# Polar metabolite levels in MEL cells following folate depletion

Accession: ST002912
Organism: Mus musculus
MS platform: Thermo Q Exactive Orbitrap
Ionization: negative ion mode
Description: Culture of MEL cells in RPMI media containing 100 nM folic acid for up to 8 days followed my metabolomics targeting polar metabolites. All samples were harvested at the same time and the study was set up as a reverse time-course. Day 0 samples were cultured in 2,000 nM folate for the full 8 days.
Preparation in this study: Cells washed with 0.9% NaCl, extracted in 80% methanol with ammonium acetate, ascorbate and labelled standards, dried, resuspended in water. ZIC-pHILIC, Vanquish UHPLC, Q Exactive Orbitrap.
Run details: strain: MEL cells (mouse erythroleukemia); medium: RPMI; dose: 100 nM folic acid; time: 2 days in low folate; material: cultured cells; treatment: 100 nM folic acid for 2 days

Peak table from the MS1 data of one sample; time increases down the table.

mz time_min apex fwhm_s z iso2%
218.031 11.51 2.6e4 21 - -
402.012 11.55 4.1e5 16 1 -
125.025 11.55 1.3e5 16 - -
241.012 11.55 1.1e5 12 - -
549.133 11.55 8.9e4 14 - -
233.530 11.55 8.6e4 14 - -
275.089 11.55 8.4e4 12 - -
490.050 11.55 7.3e4 12 - -
177.041 11.55 5.4e4 30 - -
565.130 11.55 4.4e4 12 - -
72.970 11.55 4.3e4 44 - -
235.047 11.55 3.7e4 21 - -
401.059 11.55 3.6e4 37 - -
163.062 11.55 3.5e4 9 - -
239.141 11.55 3.3e4 44 - -
136.950 11.55 3.2e4 14 - -
130.999 11.55 3.2e4 21 - -
337.043 11.55 2.9e4 9 - -
220.179 11.55 2.8e4 16 - -
385.064 11.59 3.7e5 28 1 -
96.978 11.59 2.5e5 69 - -
271.058 11.59 1.2e5 12 - -
125.900 11.59 1.2e5 9 - -
170.997 11.59 9.3e4 44 - -
243.063 11.59 7.5e4 14 - -
369.058 11.59 5.9e4 23 - -
206.031 11.59 5.4e4 21 - -
487.202 11.59 4.5e4 23 - -
336.328 11.59 4.4e4 51 - -
288.132 11.59 4.4e4 12 - -
114.952 11.59 3.6e4 21 - -
114.937 11.59 3.5e4 30 - -
131.072 11.59 3.2e4 21 - -
364.986 11.59 3.1e4 12 - -
157.051 11.59 2.9e4 14 - -
328.059 11.59 2.5e4 26 - -
261.073 11.62 1.6e5 12 - -
154.948 11.62 6.9e4 49 - -
294.050 11.62 6.3e4 37 - -
194.906 11.62 5.9e4 23 - -
294.030 11.62 5.5e4 19 - -
132.868 11.62 5.5e4 26 - -
175.032 11.62 5.4e4 30 - -
305.053 11.62 4.8e4 12 - -
352.062 11.62 4.7e4 23 - -
144.031 11.62 4.4e4 23 - -
257.968 11.62 3.3e4 26 - -
309.174 11.62 3.1e4 26 - -
336.900 11.62 2.8e4 23 - -
118.999 11.66 2.6e5 16 - -
122.968 11.66 1.0e5 56 - -
226.997 11.66 9.2e4 30 - -
175.017 11.66 9.0e4 35 - -
253.003 11.66 8.8e4 30 - -
431.101 11.66 7.2e4 16 - -
189.005 11.66 5.3e4 44 - -
140.966 11.66 4.8e4 40 - -
201.136 11.66 4.5e4 14 - -
501.218 11.66 4.4e4 19 - -
159.067 11.66 3.9e4 28 - -
278.003 11.66 3.8e4 35 - -
432.085 11.66 3.5e4 9 - -
158.945 11.66 3.4e4 23 - -
127.052 11.66 3.3e4 30 - -
173.046 11.66 2.9e4 30 - -
185.082 11.66 2.9e4 35 - -
351.058 11.70 3.3e5 26 - -
78.959 11.70 2.4e5 9 - -
175.019 11.70 7.7e4 21 - -
149.010 11.70 7.5e4 16 - -
258.922 11.70 7.2e4 35 - -
254.016 11.70 6.5e4 33 - -
643.121 11.70 6.0e4 12 - -
116.929 11.70 4.7e4 30 - -
295.032 11.70 3.8e4 9 - -
441.182 11.70 3.6e4 14 - -
468.961 11.70 3.6e4 23 - -
154.960 11.70 3.2e4 16 - -
134.865 11.70 3.1e4 14 - -
276.933 11.70 3.1e4 21 - -
93.035 11.70 2.9e4 23 - -
118.051 11.70 2.8e4 12 - -
312.173 11.70 2.8e4 23 - -
140.979 11.70 2.6e4 12 - -
390.983 11.74 3.2e5 33 1 -
312.009 11.74 3.0e5 33 - -
278.999 11.74 1.4e5 37 - -
338.068 11.74 7.1e4 21 - -
160.950 11.74 6.9e4 313 - -
238.021 11.74 5.4e4 30 - -
382.067 11.74 4.9e4 16 - -
154.015 11.74 4.1e4 37 - -
300.048 11.74 3.3e4 14 - -
208.935 11.74 3.1e4 12 - -
154.063 11.74 2.7e4 9 - -
244.471 11.78 3.2e5 16 2 -
187.025 11.78 2.2e5 19 - -
380.545 11.78 1.6e5 19 2 -
389.986 11.78 8.1e4 30 - -
288.084 11.78 7.5e4 21 - -
518.086 11.78 5.5e4 13 - -
374.999 11.78 4.9e4 12 - -
292.462 11.78 4.6e4 14 - -
521.941 11.78 4.0e4 9 - -
585.931 11.78 3.7e4 9 - -
743.192 11.78 3.1e4 14 - -
386.017 11.82 3.6e5 16 1 -
143.035 11.82 1.1e5 16 - -
253.476 11.82 8.7e4 16 - -
509.935 11.82 8.6e4 13 1 12
306.051 11.82 8.5e4 16 - -
407.987 11.82 8.4e4 16 - -
744.089 11.82 8.2e4 21 1 -
210.034 11.82 8.0e4 37 - -
273.483 11.82 7.3e4 16 - -
171.067 11.82 7.0e4 72 - -
291.467 11.82 4.7e4 9 - -
174.955 11.82 4.4e4 26 - -
110.036 11.82 4.0e4 14 - -
102.028 11.82 3.2e4 19 - -
147.067 11.82 2.8e4 12 - -
405.074 11.86 2.1e5 16 1 -
359.003 11.86 1.9e5 16 - -
549.549 11.86 1.4e5 14 2 -
256.978 11.86 1.3e5 16 2 -
356.977 11.86 1.2e5 28 - -
274.058 11.86 1.2e5 16 - -
359.044 11.86 9.7e4 35 - -
170.978 11.86 6.2e4 12 - -
166.044 11.86 6.2e4 35 - -
505.964 11.86 5.9e4 12 - -
377.014 11.86 5.3e4 12 - -
762.102 11.86 5.3e4 21 - -
323.063 11.86 3.6e4 19 - -
315.009 11.86 3.5e4 16 - -
306.571 11.90 5.5e5 14 2 -
452.084 11.90 4.7e5 14 1 -
236.024 11.90 4.1e5 14 - -
322.931 11.90 2.0e5 14 - -
198.955 11.90 1.5e5 56 - -
226.942 11.90 1.4e5 16 - -
655.113 11.90 1.2e5 14 - -
649.099 11.90 1.1e5 12 1 -
256.237 11.90 9.0e4 224 - -
152.535 11.90 8.3e4 21 - -
148.965 11.90 7.4e4 12 - -
203.044 11.90 7.0e4 14 - -
667.069 11.90 6.2e4 16 - -
560.542 11.90 6.2e4 12 - -
304.062 11.90 6.0e4 19 - -
203.057 11.90 5.3e4 26 - -
636.134 11.90 5.3e4 12 - -
400.909 11.90 4.2e4 12 - -
267.036 11.90 4.1e4 12 - -
272.089 11.90 4.0e4 16 - -
164.984 11.90 3.9e4 30 - -
355.981 11.90 3.5e4 26 - -
731.106 11.90 3.5e4 9 - -
189.041 11.90 3.5e4 14 - -
166.015 11.90 2.7e4 9 - -
133.087 11.90 2.7e4 14 - -
306.068 11.94 4.1e5 14 1 -
308.073 11.94 3.3e5 16 - -
275.089 11.94 2.8e5 14 - -
225.538 11.94 2.4e5 14 - -
367.067 11.94 8.6e4 14 - -
276.073 11.94 5.6e4 9 - -
709.126 11.94 5.4e4 12 - -
569.554 11.94 4.5e4 14 - -
235.027 11.94 4.5e4 16 - -
669.064 11.94 3.4e4 9 - -
123.057 11.94 3.1e4 37 - -
144.031 11.94 3.0e4 9 - -
308.979 11.97 3.1e5 26 - -
293.535 11.97 2.8e5 14 2 -
338.006 11.97 1.2e5 37 - -
125.900 11.97 8.2e4 19 - -
152.036 11.97 6.8e4 157 - -
173.958 11.97 5.4e4 44 - -
188.021 11.97 5.4e4 30 - -
157.051 11.97 4.5e4 12 - -
104.036 11.97 3.5e4 16 - -
219.052 11.97 3.4e4 12 - -
333.030 11.97 3.4e4 9 - -
160.026 11.97 3.2e4 23 - -
151.052 11.97 2.8e4 9 - -
130.015 11.97 2.8e4 23 - -
261.073 12.01 5.4e5 14 1 -
270.940 12.01 2.3e5 9 - -
558.040 12.01 1.8e5 14 2 -
281.016 12.01 1.7e5 12 - -
103.004 12.01 1.7e5 23 - -
349.043 12.01 1.2e5 16 - -
116.983 12.01 8.9e4 58 - -
138.988 12.01 6.8e4 14 - -
315.002 12.01 4.6e4 26 - -
287.954 12.05 2.9e5 12 - -
209.976 12.05 2.8e5 12 - -
232.010 12.05 2.0e5 26 - -
366.928 12.05 1.6e5 9 - -
